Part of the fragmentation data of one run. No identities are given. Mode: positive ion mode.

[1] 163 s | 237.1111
111.042	22
120.080	51
129.055	28
166.087	23
189.088	19
192.100	28
201.110	100
202.112	20
219.099	79
237.110	34

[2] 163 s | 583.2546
241.101	21
267.156	12
325.157	9
337.104	29
338.107	13
365.135	100
366.139	38
390.652	7
473.035	7
580.197	8

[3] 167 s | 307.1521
121.101	7
152.061	8
177.015	7
214.126	8
229.157	8
251.125	9
275.059	8
286.071	8
305.099	8
307.149	100

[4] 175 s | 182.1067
107.069	12
163.131	100
164.135	7
182.105	37

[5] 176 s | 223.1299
137.022	4
145.016	6
150.131	4
163.133	10
201.077	4
209.151	12
214.122	12
221.112	5
221.150	4
223.128	100

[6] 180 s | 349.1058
182.117	5
185.114	100
186.117	14
253.041	5
301.079	6
302.101	5
310.085	6
311.121	5
312.132	9
349.107	29

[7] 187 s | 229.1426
109.101	18
115.053	13
135.111	15
137.090	23
153.124	18
163.112	18
181.121	21
209.119	20
209.154	28
229.140	100

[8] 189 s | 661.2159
177.053	19
181.048	100
199.056	19
301.106	19
319.116	19
331.114	13
343.107	23
344.102	21
349.141	15
365.136	18

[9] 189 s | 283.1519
153.068	4
163.105	3
181.062	4
225.087	4
247.164	3
251.125	3
253.084	16
254.088	3
281.130	3
283.150	100

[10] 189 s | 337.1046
178.035	4
185.129	4
251.131	7
276.082	5
277.124	4
283.154	5
291.158	4
334.162	6
335.180	29
337.104	100

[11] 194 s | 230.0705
105.032	44
106.037	6
149.058	100
150.061	32
160.990	11
179.003	13
197.005	4
211.095	63
212.099	9
230.068	43

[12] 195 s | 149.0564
105.033	23
106.035	6
115.038	5
119.084	6
123.041	5
127.003	6
133.060	6
138.064	7
145.075	5
149.059	100

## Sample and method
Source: Homo sapiens
Acquired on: maXis
Material: skin swab
Dataset: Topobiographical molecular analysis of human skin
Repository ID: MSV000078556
